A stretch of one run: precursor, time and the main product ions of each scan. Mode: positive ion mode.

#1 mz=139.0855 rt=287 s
80.9508 / 208
93.0632 / 133
95.0414 / 166
116.0075 / 136
121.0449 / 136
121.0745 / 460
139.0888 / 1000

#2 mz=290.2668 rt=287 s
110.0741 / 315
232.0992 / 232
240.2006 / 130
242.2067 / 141
242.2550 / 496
290.2661 / 1000

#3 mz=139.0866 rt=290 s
121.0765 / 328
139.0848 / 1000

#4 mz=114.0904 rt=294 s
97.0858 / 199
114.0916 / 1000

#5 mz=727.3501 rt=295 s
116.0721 / 330
183.1384 / 206
211.1443 / 244
261.0794 / 551
279.0933 / 211
289.0721 / 249
326.2079 / 1000
327.2164 / 325
374.1580 / 833
375.1669 / 581
402.1632 / 292
403.1582 / 244
612.2961 / 368
727.3589 / 464

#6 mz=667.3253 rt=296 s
185.0737 / 65
213.0686 / 27
264.1131 / 349
265.1156 / 70
292.1079 / 1000
293.1092 / 190

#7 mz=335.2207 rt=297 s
111.0812 / 154
201.1248 / 143
218.0865 / 94
229.1136 / 37
235.0472 / 100
251.8889 / 169
264.0458 / 106
264.1049 / 169
265.1181 / 129
289.1063 / 169
292.1060 / 120
297.1141 / 120
331.1152 / 154
335.2158 / 1000

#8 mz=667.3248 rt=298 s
183.1204 / 52
195.0560 / 93
197.1371 / 50
213.0437 / 53
229.1516 / 71
264.1128 / 501
279.1563 / 45
292.0572 / 109
292.1074 / 1000
293.1132 / 355
294.1161 / 67
317.9448 / 51
429.9829 / 47
453.1879 / 46

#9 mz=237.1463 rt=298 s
170.0976 / 144
192.1055 / 155
197.1327 / 171
219.1476 / 69
237.1427 / 1000

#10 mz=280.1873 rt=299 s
143.9993 / 44
147.1142 / 222
166.0879 / 156
199.1067 / 135
215.0207 / 189
220.1210 / 109
243.2144 / 193
263.1910 / 167
264.0966 / 164
280.1839 / 1000

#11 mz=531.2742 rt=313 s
111.0443 / 35
119.0856 / 1000
120.0869 / 65
133.0583 / 65
199.1093 / 28
235.1463 / 31
243.1027 / 52
263.1278 / 191
264.1317 / 30
307.1193 / 78
397.2099 / 60
411.1834 / 30
437.1838 / 31
531.2728 / 229

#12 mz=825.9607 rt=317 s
164.0276 / 149
263.1118 / 194
289.1629 / 120
318.8978 / 122
398.9638 / 141
469.9350 / 130
498.2284 / 117
508.8669 / 177
583.9214 / 122
617.8617 / 120
681.3272 / 206
697.3021 / 130
703.2861 / 122
825.9722 / 1000

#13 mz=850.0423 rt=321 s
226.9938 / 123
319.9418 / 141
370.9682 / 116
403.9541 / 120
406.0541 / 116
471.9876 / 179
507.2003 / 132
636.3911 / 118
675.9837 / 248
677.8143 / 146
808.0016 / 1000
808.9959 / 226
809.7687 / 123
850.0461 / 394

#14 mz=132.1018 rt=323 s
86.0620 / 74
86.0964 / 498
116.0678 / 99
132.0999 / 1000

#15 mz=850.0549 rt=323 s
148.0620 / 85
258.9568 / 149
265.9589 / 104
317.9245 / 100
319.9317 / 144
432.2146 / 95
437.1960 / 138
471.9628 / 172
500.9801 / 98
804.4342 / 345
808.0007 / 1000
808.9879 / 124
847.9751 / 112
850.0527 / 214

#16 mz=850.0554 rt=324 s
179.9952 / 131
183.1546 / 84
232.9099 / 78
248.9152 / 91
258.9639 / 97
324.9346 / 88
409.9470 / 88
635.9321 / 75
675.9843 / 90
787.9183 / 75
807.8983 / 81
807.9417 / 213
807.9998 / 1000
809.0057 / 104

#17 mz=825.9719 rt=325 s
229.1597 / 196
245.8518 / 183
245.9389 / 150
247.9075 / 135
335.9054 / 150
384.0531 / 141
431.9479 / 153
449.9030 / 242
474.8991 / 156
487.7007 / 168
489.8583 / 156
545.9313 / 128
676.5654 / 144
825.9717 / 1000

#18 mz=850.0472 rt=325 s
200.1315 / 103
232.9254 / 110
245.1281 / 101
245.9344 / 163
289.0128 / 115
319.9362 / 135
471.9723 / 167
564.9517 / 108
675.9993 / 103
695.9995 / 195
808.0056 / 1000
808.9849 / 146
809.0222 / 108
850.0359 / 417

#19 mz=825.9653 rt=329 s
198.8512 / 113
211.1507 / 127
245.8917 / 133
250.9492 / 162
337.8685 / 116
407.1092 / 127
420.0924 / 130
581.9372 / 156
693.9389 / 139
693.9694 / 176
701.3243 / 133
703.7859 / 118
763.7026 / 121
825.9742 / 1000

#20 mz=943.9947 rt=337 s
233.1156 / 246
275.0088 / 206
287.1381 / 196
326.1763 / 246
376.1728 / 231
421.8510 / 241
423.2341 / 236
437.1884 / 226
516.8196 / 292
524.1842 / 221
613.3034 / 256
681.3369 / 196
836.2631 / 176
943.9911 / 1000

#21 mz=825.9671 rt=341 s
230.0987 / 207
245.8910 / 247
270.9054 / 234
280.1109 / 169
357.8781 / 197
360.1896 / 193
372.1527 / 186
469.9106 / 234
537.2829 / 156
567.1138 / 183
657.6876 / 176
785.1405 / 190
824.3326 / 207
825.9565 / 1000

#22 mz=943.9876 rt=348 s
169.0790 / 204
326.1902 / 267
456.8661 / 178
460.6630 / 222
488.6740 / 178
554.8052 / 227
613.9109 / 222
623.8914 / 218
655.1081 / 218
684.1279 / 169
690.8126 / 160
736.8515 / 187
881.2708 / 164
944.0000 / 1000

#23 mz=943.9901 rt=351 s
218.9914 / 242
247.1216 / 174
309.1685 / 159
403.7741 / 203
407.8568 / 213
412.7388 / 159
487.2549 / 150
507.9230 / 145
605.4490 / 271
662.3697 / 169
706.9317 / 169
844.4388 / 188
868.5378 / 159
943.9894 / 1000

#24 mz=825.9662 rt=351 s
198.1316 / 258
236.0826 / 219
241.9333 / 203
247.0017 / 191
255.9205 / 336
357.9305 / 266
358.8825 / 234
469.9192 / 293
579.9858 / 234
581.9196 / 215
727.1709 / 254
823.4543 / 203
824.0078 / 184
825.9550 / 1000

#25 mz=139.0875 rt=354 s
109.0783 / 146
139.0855 / 1000

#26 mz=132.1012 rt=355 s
86.0798 / 43
86.0956 / 112
86.9248 / 22
121.9629 / 83
132.0997 / 1000

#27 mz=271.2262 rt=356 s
97.0951 / 638
112.1206 / 652
217.1876 / 493
225.2265 / 1000
230.1406 / 652
261.1163 / 986

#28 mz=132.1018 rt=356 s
86.0946 / 97
86.2357 / 56
87.1687 / 70
132.0981 / 1000

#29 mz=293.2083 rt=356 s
90.9786 / 116
164.1472 / 63
175.0849 / 113
177.0184 / 88
204.0489 / 63
247.0575 / 24
265.0955 / 82
265.1408 / 36
291.1691 / 130
293.2059 / 1000

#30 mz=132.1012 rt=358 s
86.0937 / 83
121.9646 / 119
132.0990 / 1000

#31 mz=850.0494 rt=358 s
246.9160 / 106
320.9373 / 83
324.8896 / 88
359.9383 / 111
519.7131 / 104
524.9771 / 127
563.9269 / 104
675.9668 / 115
734.8515 / 127
807.8981 / 104
808.0068 / 1000
809.1042 / 85
848.4808 / 85
850.0410 / 256

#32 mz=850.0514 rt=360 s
181.8527 / 185
186.9180 / 207
227.9253 / 134
245.0990 / 120
247.9376 / 137
256.9611 / 202
324.1695 / 143
439.0879 / 185
543.9480 / 289
548.9294 / 134
611.3118 / 177
675.8845 / 168
808.0126 / 1000
808.9843 / 168

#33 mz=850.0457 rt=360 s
236.9680 / 412
296.1096 / 253
319.9362 / 479
336.9283 / 206
342.9338 / 257
368.1325 / 198
369.0006 / 241
437.2184 / 187
442.7685 / 222
471.9527 / 210
594.2688 / 191
635.9586 / 214
807.9894 / 1000
809.0009 / 393

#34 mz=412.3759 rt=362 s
142.9472 / 169
255.2336 / 1000
272.2577 / 95
294.1934 / 147
312.2851 / 922
313.2803 / 299
338.3000 / 117
351.1985 / 160

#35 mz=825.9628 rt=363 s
120.0814 / 201
238.8678 / 249
252.9305 / 144
266.8716 / 129
284.8878 / 129
349.1955 / 126
383.2588 / 126
439.0143 / 141
488.9911 / 159
581.9161 / 132
634.7635 / 111
693.8488 / 144
822.0927 / 129
825.9704 / 1000

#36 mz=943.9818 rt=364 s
185.0846 / 217
227.0717 / 94
234.1294 / 181
341.1779 / 195
371.1659 / 116
432.6582 / 177
435.0931 / 90
477.0292 / 130
570.9482 / 148
700.3651 / 126
713.6873 / 108
721.2900 / 112
731.0807 / 105
943.9905 / 1000

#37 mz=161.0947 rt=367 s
115.9601 / 157
161.0961 / 1000

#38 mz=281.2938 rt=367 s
209.0831 / 83
239.0838 / 81
263.1378 / 108
281.2921 / 1000

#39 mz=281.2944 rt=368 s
85.1008 / 95
108.0879 / 101
141.1295 / 111
149.0116 / 99
164.9257 / 21
223.0930 / 68
232.0762 / 101
255.9570 / 99
263.2200 / 125
272.9109 / 60
281.2940 / 1000

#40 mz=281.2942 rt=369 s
95.0834 / 117
135.1010 / 115
234.8872 / 72
239.1389 / 96
257.1361 / 126
281.2941 / 1000

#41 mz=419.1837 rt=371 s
88.0473 / 240
149.0222 / 262
163.2118 / 81
164.0467 / 217
197.0926 / 258
255.1983 / 163
297.0758 / 163
321.1390 / 258
359.2101 / 136
381.8966 / 122
419.1782 / 1000

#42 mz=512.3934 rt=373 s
172.1512 / 134
174.8756 / 111
255.2163 / 134
255.2359 / 146
272.2682 / 128
309.8715 / 108
312.2296 / 134
312.2892 / 461
341.1760 / 163
395.3094 / 152
471.0775 / 99
493.3188 / 108
505.3014 / 102
512.3965 / 1000

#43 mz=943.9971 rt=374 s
307.1333 / 152
354.1470 / 120
381.8209 / 89
399.1678 / 97
434.1284 / 52
467.7466 / 52
481.3227 / 106
620.8779 / 80
676.8126 / 109
738.3763 / 155
810.9802 / 89
904.9771 / 95
943.9981 / 1000

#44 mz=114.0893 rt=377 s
83.0603 / 353
90.9458 / 353
114.0908 / 1000

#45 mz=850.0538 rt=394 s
216.9607 / 99
226.9124 / 80
234.9695 / 94
255.9698 / 78
320.9359 / 77
368.9803 / 120
513.0733 / 86
675.9238 / 94
676.0186 / 136
676.9989 / 112
688.3841 / 83
807.9966 / 1000
809.0572 / 110
848.0432 / 88

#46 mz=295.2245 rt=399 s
199.1005 / 120
237.2048 / 148
259.1084 / 136
276.1562 / 117
277.1721 / 136
293.2090 / 349
295.2215 / 1000

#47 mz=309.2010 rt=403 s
239.1615 / 70
293.2437 / 45
307.2999 / 115
309.1993 / 1000

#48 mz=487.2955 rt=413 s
243.0844 / 75
263.0476 / 528
319.1061 / 553
320.0909 / 153
320.1132 / 124
375.1026 / 106
375.1746 / 1000
375.2543 / 65
376.1716 / 329
431.1783 / 82
431.2271 / 645
432.1488 / 64
432.2313 / 212
450.8954 / 79

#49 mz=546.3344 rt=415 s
262.9821 / 114
263.0469 / 482
264.0562 / 195
319.1015 / 320
320.1066 / 124
375.1667 / 1000
376.1746 / 533
431.2421 / 409
433.2376 / 117
487.2971 / 982
488.2068 / 170
488.2626 / 139
488.3031 / 241
509.2781 / 219

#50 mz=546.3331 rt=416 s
263.0201 / 117
263.0452 / 334
263.9881 / 117
264.0481 / 91
301.9032 / 82
319.1093 / 259
337.1114 / 86
353.1244 / 122
375.1747 / 489
376.1840 / 91
431.2385 / 520
487.2936 / 1000
489.3354 / 80
509.2719 / 91

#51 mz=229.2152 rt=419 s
83.0824 / 72
97.1027 / 231
103.0735 / 111
109.0773 / 133
111.0745 / 115
117.0852 / 70
145.9059 / 76
187.9231 / 89
191.1870 / 86
211.0919 / 95
213.1087 / 62
229.2117 / 1000

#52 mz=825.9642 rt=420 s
197.0762 / 693
219.1170 / 693
263.8890 / 1000
265.8930 / 640
273.1600 / 654
323.8408 / 640
337.8955 / 640
374.2579 / 747
451.2956 / 640
563.9089 / 667
577.8797 / 707
616.4628 / 760
693.9396 / 720
712.9781 / 800

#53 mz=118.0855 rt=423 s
118.0854 / 1000
118.1241 / 155
118.2645 / 29

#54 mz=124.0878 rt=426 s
123.9651 / 132
124.0535 / 238
124.0875 / 1000
124.5176 / 29

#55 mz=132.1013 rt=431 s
86.0942 / 233
132.1017 / 1000

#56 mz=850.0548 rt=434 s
190.0506 / 145
226.1143 / 116
257.1881 / 140
328.1855 / 116
337.9315 / 209
354.2872 / 151
592.9664 / 119
675.9519 / 174
675.9856 / 369
693.9851 / 137
747.4968 / 128
807.9999 / 1000
809.0168 / 172
850.0528 / 160

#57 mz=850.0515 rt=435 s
237.1078 / 215
244.8227 / 226
276.9719 / 199
340.9301 / 215
392.9848 / 211
460.9872 / 253
523.9686 / 287
675.9623 / 425
675.9995 / 192
693.9894 / 215
790.8568 / 203
807.9957 / 1000
808.9633 / 203
850.0391 / 364

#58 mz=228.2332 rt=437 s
227.1078 / 118
227.2314 / 61
228.1339 / 104
228.2315 / 1000

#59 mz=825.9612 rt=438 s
167.0714 / 154
177.0668 / 138
227.9315 / 132
247.8711 / 116
258.9737 / 216
260.9175 / 154
264.8918 / 166
284.8966 / 144
448.1835 / 144
522.9532 / 125
561.9403 / 147
581.9406 / 151
695.9359 / 151
825.9653 / 1000

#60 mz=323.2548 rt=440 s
117.0920 / 233
140.8886 / 106
173.1540 / 136
301.2933 / 83
302.3616 / 83
317.6870 / 144
321.2531 / 92
323.2522 / 1000

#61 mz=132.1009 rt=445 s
86.0970 / 381
132.1006 / 1000

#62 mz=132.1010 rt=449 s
86.0956 / 180
121.9664 / 316
132.0980 / 1000

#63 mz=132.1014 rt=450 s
86.0843 / 269
87.0950 / 107
121.9671 / 117
132.0988 / 1000

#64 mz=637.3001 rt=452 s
174.0540 / 63
254.9836 / 66
337.0243 / 483
393.0708 / 155
393.8504 / 63
393.9964 / 60
525.1800 / 81
526.1993 / 126
581.1716 / 69
581.2451 / 484
582.1726 / 74
582.2257 / 103
582.2642 / 106
637.2997 / 1000

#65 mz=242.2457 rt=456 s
241.0652 / 45
242.2001 / 85
242.2488 / 1000
242.2909 / 170

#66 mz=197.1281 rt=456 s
80.9532 / 107
137.0833 / 127
169.1290 / 149
172.9762 / 82
197.1250 / 1000

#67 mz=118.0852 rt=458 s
118.0449 / 153
118.0848 / 1000

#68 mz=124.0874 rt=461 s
123.0806 / 188
124.0848 / 1000

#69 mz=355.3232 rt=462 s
95.0155 / 264
101.0424 / 278
163.1113 / 181
169.1231 / 269
179.1471 / 264
197.1292 / 203
239.1869 / 234
295.2811 / 269
296.2503 / 212
313.3004 / 181
331.3051 / 1000
332.3152 / 212
333.2950 / 212
349.3057 / 489

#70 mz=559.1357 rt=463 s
175.1146 / 152
179.0955 / 125
198.8555 / 203
200.8632 / 176
265.9899 / 129
305.0238 / 188
374.0907 / 203
381.1960 / 207
398.9593 / 219
403.0593 / 152
520.4068 / 254
526.3911 / 203
539.4119 / 137
559.1310 / 1000

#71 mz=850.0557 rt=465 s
227.0017 / 125
329.1361 / 152
359.9452 / 114
411.9690 / 154
446.8869 / 127
491.1979 / 165
492.1773 / 127
567.3599 / 114
675.9178 / 157
676.9866 / 130
807.9921 / 1000
809.0228 / 163
814.1362 / 114
850.0515 / 333

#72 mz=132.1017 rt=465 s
115.0852 / 203
132.1023 / 1000

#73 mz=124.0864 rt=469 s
115.9611 / 69
124.0862 / 1000

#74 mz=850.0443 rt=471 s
154.9985 / 239
272.9596 / 164
337.9453 / 148
411.9198 / 211
455.2320 / 160
493.3932 / 157
563.9819 / 230
583.9785 / 164
635.9071 / 173
675.9913 / 230
677.9946 / 170
807.9291 / 248
807.9861 / 1000
808.9923 / 490

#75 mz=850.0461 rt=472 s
89.0503 / 128
299.9247 / 140
426.1991 / 144
460.9952 / 202
500.9753 / 202
610.9167 / 144
655.8840 / 148
675.9782 / 350
807.8503 / 165
807.8981 / 370
807.9938 / 1000
808.9890 / 198
810.0008 / 268
811.0153 / 156

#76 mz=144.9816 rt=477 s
121.9580 / 318
144.9824 / 1000

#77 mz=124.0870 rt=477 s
123.0895 / 169
123.9705 / 65
124.0091 / 66
124.0322 / 38
124.0853 / 1000

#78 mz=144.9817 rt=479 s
118.1164 / 57
121.9492 / 196
121.9679 / 1000
123.9661 / 189
132.9687 / 98
144.9790 / 868

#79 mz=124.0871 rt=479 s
123.0899 / 166
123.9623 / 72
124.0868 / 1000
124.1398 / 38

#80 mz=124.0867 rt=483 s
90.2854 / 43
124.0863 / 1000

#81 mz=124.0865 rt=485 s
123.0910 / 102
124.0855 / 1000
124.3994 / 18
124.4238 / 30

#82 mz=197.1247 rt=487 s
80.9358 / 199
98.0571 / 42
111.0800 / 143
149.0312 / 59
154.0578 / 127
169.1363 / 342
197.1236 / 1000

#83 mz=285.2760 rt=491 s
90.0643 / 395
122.0790 / 512
174.1532 / 977
216.9229 / 1000
261.1369 / 861
283.2615 / 791

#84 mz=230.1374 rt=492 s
124.0848 / 121
169.0801 / 59
171.0832 / 173
183.1174 / 173
190.9097 / 166
201.1823 / 73
214.1088 / 166
230.1391 / 1000

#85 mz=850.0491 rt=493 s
227.9341 / 38
245.9425 / 36
248.9204 / 37
299.9303 / 46
451.9342 / 34
543.9274 / 36
635.9656 / 51
655.9644 / 60
675.9471 / 44
675.9878 / 108
807.8134 / 38
807.8941 / 66
808.0010 / 1000
809.0072 / 183

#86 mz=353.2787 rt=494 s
129.0522 / 36
199.1570 / 61
293.2095 / 50
295.2864 / 74
313.2795 / 64
315.1476 / 62
331.3069 / 58
351.2120 / 86
351.2475 / 48
353.2778 / 1000

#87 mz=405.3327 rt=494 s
99.0900 / 90
111.0771 / 121
181.0817 / 113
181.9413 / 84
235.1280 / 92
356.3416 / 75
377.3333 / 65
403.1627 / 86
403.2975 / 119
405.3315 / 1000

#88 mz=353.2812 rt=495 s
197.0716 / 58
265.1296 / 114
279.2269 / 70
293.0964 / 59
293.1827 / 73
295.1510 / 48
313.3040 / 48
323.1577 / 30
331.2978 / 198
337.2256 / 52
351.0852 / 89
351.2208 / 58
351.2622 / 80
353.2801 / 1000

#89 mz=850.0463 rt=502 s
234.9590 / 116
237.9435 / 89
245.9323 / 145
246.9182 / 126
295.8678 / 92
503.9550 / 94
543.9432 / 99
583.9813 / 77
675.9949 / 125
807.7042 / 77
807.9078 / 147
807.9929 / 1000
809.0060 / 234
850.0349 / 212

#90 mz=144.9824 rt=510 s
103.9573 / 226
121.9670 / 1000
122.9754 / 77
129.1405 / 36
131.9607 / 91
144.9806 / 701

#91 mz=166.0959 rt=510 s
124.0899 / 164
166.0929 / 1000

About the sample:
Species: Staphylococcus epidermidis
Mass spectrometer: maXis
Preparation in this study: Cultures in Tryptic Soy Broth, freeze-thawed to lyse cells, supernatant cleaned with Phree phospholipid removal plate using methanol, dried, resuspended in methanol with internal standard; LC-MS/MS on maXis qTOF.
Sample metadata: material: bacterial culture supernatant extract; extract: methanol; medium: Tryptic Soy Broth; setting: healthy human skin isolate
Dataset: Staphylococcus healthy skin isolates
